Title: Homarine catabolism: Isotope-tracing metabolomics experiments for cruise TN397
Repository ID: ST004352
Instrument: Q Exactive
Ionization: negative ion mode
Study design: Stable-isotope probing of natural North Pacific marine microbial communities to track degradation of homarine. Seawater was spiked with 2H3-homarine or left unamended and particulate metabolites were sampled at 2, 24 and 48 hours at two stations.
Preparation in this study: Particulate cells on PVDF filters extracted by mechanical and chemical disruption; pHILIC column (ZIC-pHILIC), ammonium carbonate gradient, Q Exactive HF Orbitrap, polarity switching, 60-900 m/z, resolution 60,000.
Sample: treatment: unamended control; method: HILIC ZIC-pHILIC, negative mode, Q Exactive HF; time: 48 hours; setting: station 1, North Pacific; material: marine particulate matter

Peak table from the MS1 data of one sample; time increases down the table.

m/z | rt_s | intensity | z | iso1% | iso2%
76.0028 | 496 | 6.8e4 | - | - | -
152.0457 | 496 | 6.0e4 | - | - | -
164.0821 | 496 | 5.8e4 | - | - | -
133.0397 | 496 | 5.8e4 | - | - | -
94.0399 | 496 | 5.5e4 | - | - | -
129.0547 | 497 | 7.2e4 | - | - | -
284.2676 | 497 | 6.6e4 | - | - | -
91.0209 | 498 | 2.3e5 | - | - | -
100.9845 | 498 | 1.1e5 | - | - | -
129.0911 | 498 | 7.8e4 | - | - | -
94.0286 | 498 | 6.6e4 | - | - | -
61.0174 | 499 | 5.2e5 | - | - | -
84.0079 | 499 | 2.1e5 | - | - | -
101.0597 | 499 | 2.0e5 | - | - | -
96.9837 | 499 | 1.3e5 | - | - | -
215.0738 | 499 | 9.4e4 | - | - | -
135.0302 | 499 | 8.2e4 | - | - | -
135.0554 | 499 | 6.5e4 | - | - | -
95.0603 | 499 | 4.6e4 | - | - | -
176.9040 | 500 | 1.2e5 | - | - | -
256.8790 | 501 | 6.3e4 | - | - | -
358.8733 | 501 | 5.8e4 | - | - | -
82.9598 | 501 | 5.3e4 | - | - | -
226.9000 | 501 | 4.5e4 | - | - | -
110.0429 | 502 | 9.4e4 | - | - | -
77.9684 | 502 | 6.2e4 | - | - | -
112.0141 | 502 | 5.7e4 | - | - | -
101.0345 | 503 | 5.6e4 | - | - | -
356.8754 | 503 | 5.1e4 | - | - | -
330.8616 | 504 | 9.5e4 | - | - | -
299.6855 | 504 | 7.3e4 | - | - | -
127.0501 | 504 | 4.7e4 | - | - | -
96.9763 | 504 | 4.7e5 | - | - | -
332.8596 | 504 | 1.1e5 | - | - | -
61.0272 | 504 | 1.0e5 | - | - | -
337.9061 | 504 | 9.7e4 | - | - | -
157.0113 | 504 | 4.8e4 | - | - | -
116.0706 | 505 | 9.9e4 | - | - | -
135.9700 | 505 | 7.9e4 | - | - | -
74.9926 | 506 | 1.6e5 | - | - | -
154.9465 | 507 | 5.5e4 | - | - | -
165.0185 | 508 | 6.6e4 | - | - | -
235.1212 | 508 | 5.4e4 | - | - | -
216.0889 | 508 | 4.9e4 | - | - | -
172.9572 | 509 | 1.8e5 | - | - | -
76.0028 | 509 | 6.0e4 | - | - | -
174.0777 | 509 | 4.5e4 | - | - | -
66.0085 | 510 | 2.3e5 | - | - | -
76.9868 | 510 | 1.9e5 | - | - | -
98.0348 | 510 | 6.1e4 | - | - | -
94.0034 | 510 | 5.6e4 | - | - | -
90.9702 | 511 | 1.9e5 | - | - | -
92.0494 | 511 | 1.3e5 | - | - | -
116.9274 | 512 | 7.6e4 | - | - | -
73.0157 | 512 | 5.1e4 | - | - | -
134.9596 | 512 | 4.6e4 | - | - | -
178.8145 | 512 | 4.4e4 | - | - | -
158.0465 | 512 | 4.1e4 | - | - | -
257.7337 | 513 | 6.0e4 | - | - | -
136.0394 | 515 | 8.5e4 | - | - | -
136.9904 | 515 | 4.2e4 | - | - | -
95.0276 | 516 | 4.1e4 | - | - | -
161.0456 | 517 | 7.2e4 | - | - | -
104.0242 | 517 | 6.2e4 | - | - | -
216.0889 | 517 | 5.7e4 | - | - | -
138.0299 | 517 | 4.6e4 | - | - | -
110.0236 | 517 | 4.4e4 | - | - | -
122.0349 | 518 | 2.4e5 | - | - | -
124.0506 | 518 | 2.0e5 | - | - | -
173.0824 | 518 | 1.1e5 | - | - | -
162.0776 | 518 | 9.5e4 | - | - | -
198.0782 | 518 | 8.5e4 | - | - | -
84.0191 | 518 | 8.1e4 | - | - | -
160.0508 | 518 | 8.1e4 | - | - | -
187.0617 | 518 | 7.8e4 | - | - | -
133.0590 | 518 | 7.2e4 | - | - | -
146.0351 | 518 | 6.6e4 | - | - | -
202.0729 | 518 | 6.5e4 | - | - | -
151.0616 | 518 | 6.4e4 | - | - | -
100.0028 | 518 | 6.1e4 | - | - | -
120.0192 | 518 | 5.2e4 | - | - | -
108.0385 | 518 | 4.8e4 | - | - | -
123.0666 | 518 | 4.1e4 | - | - | -
213.0735 | 520 | 8.5e4 | - | - | -
61.0367 | 520 | 6.9e4 | - | - | -
214.0809 | 521 | 8.5e4 | - | - | -
154.0865 | 521 | 5.4e4 | - | - | -
200.0937 | 522 | 4.4e4 | - | - | -
136.8907 | 525 | 9.5e4 | - | - | -
248.7662 | 526 | 5.9e4 | - | - | -
184.9267 | 526 | 5.4e4 | - | - | -
211.9120 | 526 | 5.3e4 | - | - | -
249.1774 | 526 | 4.7e4 | - | - | -
135.8937 | 526 | 4.2e4 | - | - | -
346.8719 | 526 | 4.1e4 | - | - | -
170.9962 | 527 | 7.0e4 | - | - | -
239.1398 | 527 | 4.6e4 | - | - | -
134.8936 | 528 | 3.3e5 | - | - | -
155.9103 | 528 | 3.1e5 | 1 | 15 | 84
167.8359 | 528 | 1.1e5 | - | - | -
182.9294 | 529 | 1.3e5 | - | - | -
169.8333 | 530 | 1.3e5 | - | - | -
159.9046 | 530 | 7.3e4 | - | - | -
136.8765 | 531 | 8.7e4 | - | - | -
152.0457 | 531 | 6.8e4 | - | - | -
202.0731 | 531 | 5.8e4 | - | - | -
147.0296 | 531 | 5.1e4 | - | - | -
185.0822 | 531 | 4.3e4 | - | - | -
244.0826 | 532 | 1.6e5 | - | - | -
96.9589 | 532 | 1.4e5 | - | - | -
138.0663 | 532 | 1.1e5 | - | - | -
104.0242 | 532 | 6.0e4 | - | - | -
137.0458 | 532 | 5.9e4 | - | - | -
74.9607 | 532 | 5.4e4 | - | - | -
160.0620 | 532 | 4.2e4 | - | - | -
123.9010 | 532 | 4.2e4 | - | - | -
209.9337 | 533 | 1.2e5 | - | - | -
136.8907 | 533 | 1.0e5 | - | - | -
61.0271 | 533 | 8.6e4 | - | - | -
407.1559 | 533 | 7.2e4 | - | - | -
61.0361 | 533 | 7.0e4 | - | - | -
213.0735 | 533 | 6.3e4 | - | - | -
242.1036 | 533 | 4.8e4 | - | - | -
140.8715 | 533 | 4.1e4 | - | - | -
210.9313 | 534 | 4.7e5 | - | - | -
138.8743 | 534 | 7.9e4 | - | - | -
188.0926 | 534 | 5.0e4 | - | - | -
331.9197 | 534 | 4.9e4 | - | - | -
160.0971 | 534 | 4.3e4 | - | - | -
288.9089 | 535 | 6.6e4 | - | - | -
76.9688 | 536 | 5.2e5 | - | - | -
130.9562 | 536 | 3.4e5 | - | - | -
132.9533 | 536 | 1.5e5 | - | - | -
211.9309 | 536 | 5.1e4 | - | - | -
134.8642 | 537 | 8.8e4 | - | - | -
171.8307 | 537 | 6.0e4 | - | - | -
196.0741 | 537 | 5.0e4 | - | - | -
293.1760 | 537 | 5.0e4 | - | - | -
92.9268 | 538 | 4.1e5 | - | - | -
151.0252 | 539 | 2.5e5 | - | - | -
257.9391 | 539 | 2.2e5 | - | - | -
132.8668 | 539 | 1.4e5 | - | - | -
328.1691 | 541 | 6.3e4 | - | - | -
330.9191 | 542 | 1.3e5 | - | - | -
61.0173 | 543 | 2.7e5 | - | - | -
186.0181 | 543 | 1.2e5 | - | - | -
133.0145 | 543 | 5.0e4 | - | - | -
312.9085 | 544 | 9.6e4 | - | - | -
96.9207 | 544 | 7.7e4 | - | - | -
93.0195 | 544 | 6.5e4 | - | - | -
110.0236 | 544 | 4.6e4 | - | - | -
286.9120 | 545 | 1.4e5 | - | - | -
61.0368 | 545 | 4.4e4 | - | - | -
95.9749 | 546 | 8.0e4 | - | - | -
108.9008 | 546 | 4.1e4 | - | - | -
128.8911 | 547 | 4.9e5 | - | - | -
232.9244 | 547 | 8.0e4 | - | - | -
92.9587 | 547 | 7.5e4 | - | - | -
213.0735 | 547 | 6.7e4 | - | - | -
332.9160 | 547 | 5.7e4 | - | - | -
96.0192 | 547 | 4.1e4 | - | - | -
93.0334 | 548 | 1.4e5 | - | - | -
99.0188 | 548 | 1.1e5 | - | - | -
61.0045 | 548 | 6.5e4 | - | - | -
471.9430 | 548 | 5.1e4 | - | - | -
133.0590 | 548 | 5.0e4 | - | - | -
183.9509 | 548 | 4.3e4 | - | - | -
61.0165 | 549 | 5.1e5 | - | - | -
91.0290 | 549 | 5.1e5 | - | - | -
130.0400 | 549 | 3.1e5 | - | - | -
131.0353 | 549 | 3.1e5 | - | - | -
133.0509 | 549 | 2.8e5 | - | - | -
93.0082 | 549 | 1.6e5 | - | - | -
112.9981 | 549 | 1.6e5 | - | - | -
90.0086 | 549 | 1.5e5 | - | - | -
172.0621 | 549 | 1.2e5 | - | - | -
111.0553 | 549 | 1.0e5 | - | - | -
137.0346 | 549 | 8.6e4 | - | - | -
149.0459 | 549 | 8.5e4 | - | - | -
160.0507 | 549 | 8.0e4 | - | - | -
134.0713 | 549 | 5.6e4 | - | - | -
123.0189 | 549 | 5.6e4 | - | - | -
138.0299 | 549 | 5.5e4 | - | - | -
135.0301 | 549 | 5.1e4 | - | - | -
190.0729 | 549 | 4.9e4 | - | - | -
119.0604 | 549 | 4.7e4 | - | - | -
164.0457 | 549 | 4.4e4 | - | - | -
108.0385 | 549 | 4.3e4 | - | - | -
200.0936 | 549 | 4.2e4 | - | - | -
183.0669 | 549 | 4.1e4 | - | - | -
94.9239 | 550 | 3.9e5 | - | - | -
146.0714 | 550 | 1.0e5 | - | - | -
156.0558 | 550 | 4.7e4 | - | - | -
68.0242 | 550 | 4.3e4 | - | - | -
289.0700 | 551 | 5.8e4 | - | - | -
128.8911 | 553 | 5.4e5 | - | - | -
98.0348 | 553 | 5.2e4 | - | - | -
196.0645 | 554 | 1.8e5 | - | - | -
258.9210 | 554 | 5.0e4 | - | - | -
135.8937 | 554 | 5.0e4 | - | - | -
